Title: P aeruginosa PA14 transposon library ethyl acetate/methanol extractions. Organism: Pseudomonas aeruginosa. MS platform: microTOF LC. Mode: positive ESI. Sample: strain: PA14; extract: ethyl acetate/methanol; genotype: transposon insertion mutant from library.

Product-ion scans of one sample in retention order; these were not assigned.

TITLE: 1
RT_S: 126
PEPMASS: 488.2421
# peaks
70.062;8
98.062;12
120.080;33
147.077;16
201.125;9
211.138;8
217.134;68
227.098;14
233.127;8
244.131;100
245.122;28
246.120;11
341.184;74
342.187;15

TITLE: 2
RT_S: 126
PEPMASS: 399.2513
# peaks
70.062;9
102.053;7
112.075;6
139.094;9
143.118;23
167.086;6
171.111;6
183.151;10
211.141;8
213.123;10
214.120;6
229.154;100
230.153;20
255.197;8

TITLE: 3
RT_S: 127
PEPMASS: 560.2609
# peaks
70.064;2
120.077;3
141.102;8
169.097;19
217.132;8
244.135;2
245.114;100
246.117;10
316.164;4
392.180;5
413.219;2
560.268;2

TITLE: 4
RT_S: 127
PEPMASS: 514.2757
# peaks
70.068;26
155.079;36
169.142;27
187.067;23
197.127;19
229.155;82
230.169;16
243.131;24
256.129;25
261.148;27
284.127;41
302.142;19
369.207;25
415.221;100

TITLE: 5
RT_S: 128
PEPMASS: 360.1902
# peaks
70.063;11
104.052;15
153.102;4
181.098;5
183.147;7
201.105;3
229.155;100
230.155;15
263.133;2

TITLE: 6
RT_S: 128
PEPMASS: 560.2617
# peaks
70.064;3
120.082;6
141.102;16
142.102;2
169.097;26
170.101;3
217.133;7
245.115;100
246.117;13
247.113;2
298.157;5
316.166;12
392.180;8
489.231;3

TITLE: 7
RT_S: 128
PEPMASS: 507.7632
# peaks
110.072;31
181.093;24
191.080;15
208.106;16
217.118;100
266.122;39
300.142;18
314.171;33
315.176;13
328.179;30
345.166;25
346.152;31
363.181;27
474.206;24

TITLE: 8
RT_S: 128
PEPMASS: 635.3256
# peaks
86.096;7
183.151;9
195.114;8
211.140;10
217.118;37
218.124;8
229.157;18
244.129;17
245.124;12
314.170;100
315.175;35
316.173;13
341.184;18
360.196;27

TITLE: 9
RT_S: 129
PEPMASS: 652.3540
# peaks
181.095;5
208.112;15
213.124;5
217.118;25
244.128;12
276.172;5
314.172;100
315.178;17
321.197;6
322.180;16
339.201;26
340.206;7
419.236;5
634.348;18

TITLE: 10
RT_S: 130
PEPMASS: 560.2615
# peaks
70.062;3
120.081;7
141.102;18
169.097;28
217.133;7
227.103;2
245.115;100
246.118;9
316.166;7
392.179;6
489.233;3

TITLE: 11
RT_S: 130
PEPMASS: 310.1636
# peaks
70.064;31
84.086;25
98.062;16
104.052;23
120.082;25
129.109;12
130.088;18
147.111;37
157.137;12
209.128;15
217.132;53
226.158;16
232.150;12
244.166;100

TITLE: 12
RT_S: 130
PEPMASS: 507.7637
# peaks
110.071;32
155.090;25
181.098;30
191.087;25
217.120;100
227.111;25
255.114;32
266.127;53
295.149;25
314.171;50
345.168;43
346.154;28
363.181;41
474.217;38

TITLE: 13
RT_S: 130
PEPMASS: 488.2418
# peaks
120.080;26
136.077;24
147.076;29
183.150;40
187.113;27
211.146;70
217.137;57
233.125;74
244.130;100
245.127;52
261.131;29
279.133;28
341.187;87
342.180;32

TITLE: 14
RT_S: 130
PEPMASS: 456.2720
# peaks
115.090;15
169.133;18
197.128;45
198.121;20
226.118;100
242.152;46
243.133;51
244.128;23
260.157;33
263.139;26
340.180;35
357.214;65
358.218;14
360.184;24

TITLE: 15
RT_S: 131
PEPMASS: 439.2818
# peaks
70.064;14
116.071;11
129.096;10
183.151;100
203.110;14
211.143;76
212.148;12
213.123;19
229.156;77
230.154;9
324.228;8
326.208;85
327.202;13
330.201;8

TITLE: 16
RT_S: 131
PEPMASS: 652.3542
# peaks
126.056;7
208.106;25
211.141;10
213.058;9
217.119;28
244.126;38
245.130;14
296.166;7
314.169;100
315.173;15
322.180;18
339.206;14
478.702;7
634.355;22

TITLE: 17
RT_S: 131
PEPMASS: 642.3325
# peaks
115.085;14
198.122;26
226.120;100
227.121;9
314.168;8
355.162;39
356.165;10
357.172;29
358.170;11
454.217;9
455.209;14
456.218;10
472.240;92
473.242;22

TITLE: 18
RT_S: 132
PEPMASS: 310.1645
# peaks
70.064;39
84.080;23
101.109;8
104.053;33
120.080;44
129.103;12
130.087;27
147.115;43
148.114;9
217.133;81
226.152;13
244.166;100
245.158;24
300.170;17

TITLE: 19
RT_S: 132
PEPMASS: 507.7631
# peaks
110.073;24
181.096;50
191.087;46
208.112;30
213.121;33
217.119;100
263.132;31
266.125;38
300.148;23
314.174;79
345.165;59
346.151;40
363.177;32
474.209;46

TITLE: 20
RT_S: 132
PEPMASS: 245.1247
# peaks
70.062;6
91.059;6
93.065;5
97.036;6
98.056;9
103.056;6
120.080;32
148.071;7
153.066;21
154.072;100
172.107;22
186.095;5
202.089;5
228.108;7

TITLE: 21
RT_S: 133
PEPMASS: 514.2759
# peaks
147.079;17
160.078;14
187.068;22
188.071;14
199.112;19
214.124;15
229.157;100
230.158;25
243.144;11
245.130;25
256.122;17
259.790;11
267.118;11
402.190;13

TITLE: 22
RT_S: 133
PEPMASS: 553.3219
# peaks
167.081;12
183.148;9
211.141;16
212.103;41
229.155;100
230.150;17
244.131;16
267.133;10
308.160;10
309.145;14
325.188;12
326.196;15
343.198;16
440.244;11

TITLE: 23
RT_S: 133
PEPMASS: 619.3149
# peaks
70.062;11
104.053;15
120.079;10
181.094;12
226.157;15
229.099;23
244.167;100
245.157;16
358.154;10
376.168;38
377.174;16
391.239;11
392.243;9
488.284;19

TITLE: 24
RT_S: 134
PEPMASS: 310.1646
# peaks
70.064;14
84.081;8
104.052;10
120.083;26
130.087;11
147.111;27
209.129;7
217.134;47
218.136;7
226.154;12
227.139;7
244.167;100
245.161;11
300.169;10

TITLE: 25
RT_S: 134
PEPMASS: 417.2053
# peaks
70.065;9
116.071;11
117.069;5
120.080;20
127.085;51
155.081;100
156.083;9
167.069;3
183.116;4
217.129;7
245.126;4
246.125;4
263.137;6
302.152;6

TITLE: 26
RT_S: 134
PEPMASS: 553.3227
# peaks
167.083;13
183.147;14
195.076;6
211.145;20
212.104;38
229.154;100
230.156;14
308.158;10
309.145;15
325.187;32
326.172;11
343.198;13
344.202;8
440.250;32

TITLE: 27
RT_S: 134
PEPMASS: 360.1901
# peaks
70.063;7
86.095;11
104.052;30
116.071;7
120.081;8
166.082;12
169.135;8
201.106;24
213.123;8
215.132;7
217.136;20
226.119;8
229.152;100
263.137;10

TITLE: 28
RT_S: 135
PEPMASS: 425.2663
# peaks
70.067;9
86.095;6
116.070;17
169.133;61
170.131;6
183.151;49
197.129;43
211.143;100
212.146;7
215.140;24
217.108;6
244.166;5
282.218;6
283.206;5

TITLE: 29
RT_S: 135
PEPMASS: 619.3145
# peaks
104.054;10
120.081;9
147.115;11
201.110;15
217.136;11
226.154;18
229.098;18
244.166;100
245.162;24
328.165;9
358.159;10
376.173;25
377.170;8
391.232;16

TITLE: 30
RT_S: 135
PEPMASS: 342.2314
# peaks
70.061;11
118.078;7
123.054;7
125.070;7
166.049;8
183.143;10
199.100;6
225.152;7
227.069;12
229.154;100
260.067;6
281.182;6
298.125;6
328.101;6
